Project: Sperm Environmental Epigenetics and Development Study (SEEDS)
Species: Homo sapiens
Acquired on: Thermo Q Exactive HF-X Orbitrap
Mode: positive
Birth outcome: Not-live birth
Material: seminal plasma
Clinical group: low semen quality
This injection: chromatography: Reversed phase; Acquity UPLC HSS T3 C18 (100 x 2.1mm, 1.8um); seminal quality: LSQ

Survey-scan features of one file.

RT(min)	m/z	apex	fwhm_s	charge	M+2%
9.78	255.1740	1.0e7	4	-	-
9.78	488.2982	9.2e6	10	1	-
9.78	263.2003	7.5e6	4	-	-
9.78	425.1617	6.4e6	4	-	-
9.78	334.1222	5.5e6	4	1	-
9.78	219.1378	5.5e6	4	-	-
9.78	131.0856	5.2e6	4	-	-
9.78	205.1222	5.2e6	4	-	-
9.78	81.0699	5.0e6	5	-	-
9.78	91.0542	4.8e6	5	-	-
9.78	217.1222	4.4e6	4	-	-
9.78	95.0855	4.3e6	5	-	-
9.78	129.0699	4.2e6	4	-	-
9.78	203.1065	4.1e6	4	-	-
9.78	261.1847	3.8e6	7	-	-
9.78	157.1012	3.7e6	4	-	-
9.78	117.0699	3.2e6	4	-	-
9.78	441.2156	3.2e6	4	-	-
9.78	105.0699	3.0e6	5	-	-
9.78	201.1273	3.0e6	4	-	-
9.78	143.0856	2.7e6	4	-	-
9.78	185.0961	2.7e6	4	-	-
9.78	128.0621	2.5e6	4	-	-
9.78	397.2532	2.5e6	5	-	-
9.78	185.1324	2.4e6	4	-	-
9.78	159.1168	2.3e6	7	-	-
9.78	257.1533	2.2e6	5	-	-
9.78	133.1012	2.1e6	5	-	-
9.78	183.1168	1.8e6	4	-	-
9.78	119.0856	1.8e6	7	-	-
9.78	141.0699	1.7e6	5	-	-
9.78	121.1012	1.7e6	5	-	-
9.78	191.1064	1.5e6	5	-	-
9.78	235.1321	1.4e6	7	-	-
9.78	175.1117	1.4e6	7	-	-
9.78	829.5213	1.4e6	4	-	-
9.78	94.0413	1.3e6	7	-	-
9.78	161.0961	1.3e6	5	-	-
9.78	149.0961	1.2e6	5	-	-
9.78	93.0699	1.2e6	5	-	-
9.78	135.1169	1.1e6	5	-	-
9.78	213.1272	1.1e6	4	-	-
9.78	173.0961	1.1e6	10	-	-
9.78	243.1742	1.0e6	7	-	-
9.78	135.0804	6.6e5	8	-	-
9.80	486.2825	9.5e6	5	1	-
9.80	443.2373	2.4e6	7	-	-
9.80	209.1148	1.5e6	11	-	-
9.80	388.2480	6.9e5	13	-	-
9.82	371.1827	4.6e6	6	-	-
9.82	398.2615	1.2e6	12	-	-
9.82	223.0940	8.8e5	8	-	-
9.85	472.2695	4.5e6	4	-	-
9.90	380.2793	5.9e6	4	-	-
9.90	365.2320	3.7e6	7	-	-
9.90	421.1897	3.1e6	10	-	-
9.90	436.1542	2.3e6	6	1	-
9.90	744.4688	2.1e6	6	-	-
9.90	395.1804	2.0e6	7	-	-
9.90	389.1634	1.5e6	18	-	-
9.90	368.2431	1.2e6	10	-	-
9.90	439.1624	9.6e5	10	-	-
9.90	389.1723	7.1e5	17	-	-
9.92	297.1847	1.1e7	10	1	-
9.92	486.2826	8.4e6	7	1	-
9.92	347.2215	4.4e6	12	1	-
9.92	279.1742	2.0e6	9	-	-
9.92	588.3170	1.9e6	6	-	-
9.92	429.2674	1.8e6	4	-	-
9.92	405.1359	1.4e6	10	-	-
9.92	211.0985	1.1e6	7	-	-
9.92	93.2979	7.9e5	18	-	-
9.94	409.1896	2.5e7	4	1	-
9.94	289.2159	1.5e7	4	-	-
9.94	275.2004	1.3e7	4	-	-
9.94	263.2003	1.2e7	4	-	-
9.94	425.1620	9.4e6	4	-	-
9.94	273.1847	9.3e6	5	1	-
9.94	271.2054	7.3e6	4	-	-
9.94	291.1953	6.4e6	4	-	-
9.94	406.1436	6.2e6	4	-	-
9.94	91.0543	5.8e6	7	-	-
9.94	427.1623	4.8e6	4	-	-
9.94	145.1012	3.5e6	8	-	-
9.94	105.0699	3.4e6	8	-	-
9.94	265.2160	2.9e6	5	-	-
9.94	131.0856	2.9e6	14	-	-
9.94	201.1274	2.8e6	4	-	-
9.94	121.1012	2.7e6	5	-	-
9.94	257.1898	2.7e6	5	-	-
9.94	159.1169	2.6e6	8	-	-
9.94	175.1118	2.5e6	5	-	-
9.94	129.0699	2.5e6	7	-	-
9.94	219.1379	2.4e6	7	-	-
9.94	147.1169	2.4e6	5	-	-
9.94	259.1691	2.3e6	8	-	-
9.94	245.1899	2.2e6	5	-	-
9.94	287.2003	2.1e6	8	-	-
9.94	117.0699	2.1e6	7	-	-
9.94	257.1534	2.0e6	5	-	-
9.94	205.1223	2.0e6	11	-	-
9.94	94.0414	1.9e6	8	-	-
9.94	119.0856	1.8e6	8	-	-
9.94	217.1223	1.7e6	5	-	-
9.94	171.1168	1.7e6	8	-	-
9.94	128.0621	1.7e6	7	-	-
9.94	123.0805	1.6e6	17	-	-
9.94	233.1535	1.6e6	4	-	-
9.94	143.0856	1.6e6	7	-	-
9.94	189.1274	1.6e6	7	-	-
9.94	93.0699	1.4e6	7	-	-
9.94	187.1118	1.4e6	8	-	-
9.94	183.1169	1.4e6	5	-	-
9.94	115.0543	1.4e6	7	-	-
9.94	121.0649	1.4e6	5	-	-
9.94	255.1742	1.4e6	5	-	-
9.94	109.0649	1.3e6	14	-	-
9.94	133.1012	1.3e6	10	-	-
9.94	169.1012	1.3e6	7	-	-
9.94	147.0805	1.3e6	7	-	-
9.94	161.0961	1.1e6	8	-	-
9.94	191.1060	1.1e6	13	-	-
9.94	155.0856	9.3e5	7	-	-
9.94	193.1220	9.0e5	12	-	-
9.94	269.1898	9.0e5	17	-	-
9.94	423.2376	8.9e5	6	-	-
9.94	85.0648	7.7e5	8	-	-
9.94	153.0910	6.5e5	14	-	-
9.97	470.2537	6.8e6	4	1	-
9.97	200.1645	3.5e6	7	-	-
9.97	415.2067	2.9e6	5	-	-
9.97	95.0855	2.1e6	9	-	-
9.97	488.2984	2.0e6	9	-	-
9.97	302.2324	1.8e6	5	-	-
9.97	435.3216	1.7e6	8	2	-
9.97	157.1012	1.6e6	7	-	-
9.97	107.0856	1.4e6	8	-	-
9.97	135.1169	9.0e5	9	-	-
9.97	177.1274	8.2e5	7	-	-
9.97	196.1332	6.7e5	12	-	-
9.97	242.1386	6.4e5	5	-	-
9.99	254.1725	3.6e6	7	-	-
9.99	222.1464	1.9e6	7	-	-
9.99	534.3064	8.3e5	7	-	-
9.99	421.2697	6.7e5	5	-	-
10.01	166.9849	2.1e7	21	-	-
10.01	261.1847	4.7e6	5	-	-
10.01	586.3012	3.8e6	4	1	-
10.01	195.0992	3.5e6	7	-	-
10.01	420.2742	2.7e6	4	-	-
10.01	417.2223	2.4e6	4	-	-
10.01	496.2694	2.1e6	7	-	-
10.01	185.1325	1.5e6	8	-	-
10.01	476.3006	1.4e6	11	1	-
10.01	368.2177	7.7e5	15	-	-
10.03	421.2218	1.0e7	7	1	-
10.03	461.2144	5.4e6	7	1	-
10.03	403.2111	4.3e6	7	1	-
10.03	155.1067	1.4e6	9	-	-
10.03	378.2635	1.3e6	5	-	-
10.03	399.2139	1.2e6	5	-	-
10.03	443.2038	1.0e6	7	-	-
10.03	385.2008	9.9e5	14	-	-
10.06	422.2897	1.7e6	4	-	-
10.06	203.0524	1.2e6	4	-	-
10.08	520.2670	8.5e6	6	-	-
10.08	221.1535	3.6e6	4	-	-
10.08	347.2213	3.4e6	6	-	-
10.08	263.1639	3.3e6	4	-	-
10.08	321.1669	3.1e6	4	-	-
10.08	207.1357	2.5e6	6	-	-
10.08	187.1481	2.2e6	4	-	-
10.08	245.1535	2.0e6	7	-	-
10.08	203.1430	1.4e6	10	-	-
10.08	161.1324	1.0e6	10	-	-
10.08	488.7982	9.9e5	28	-	-
10.10	331.1901	7.2e6	12	1	-
10.10	420.2617	1.3e6	18	-	-
10.10	429.2670	1.2e6	4	-	-
10.10	452.3004	9.6e5	6	-	-
10.10	255.1741	6.8e5	6	-	-
10.13	419.2402	2.3e7	6	-	-
10.13	353.2319	1.1e7	9	1	-
10.13	317.2109	1.0e7	9	1	-
10.13	299.2003	7.3e6	9	-	-
10.13	387.1775	6.5e6	4	-	-
10.13	335.2213	6.0e6	15	1	-
10.13	117.0910	4.4e6	47	-	-
10.13	273.1846	3.2e6	7	-	-
10.13	409.1896	2.1e6	9	-	-
10.13	807.4110	1.8e6	7	2	-
10.13	646.1301	1.6e6	9	-	-
10.13	281.1898	1.5e6	4	-	-
10.13	645.9297	7.9e5	7	-	-
10.15	463.2801	1.4e7	6	1	-
10.15	492.3067	8.4e6	4	-	-
10.15	463.2301	6.9e6	6	1	-
10.15	423.2374	6.7e6	6	1	-
10.15	359.2214	5.0e6	6	-	-
10.15	387.2163	2.9e6	6	-	-
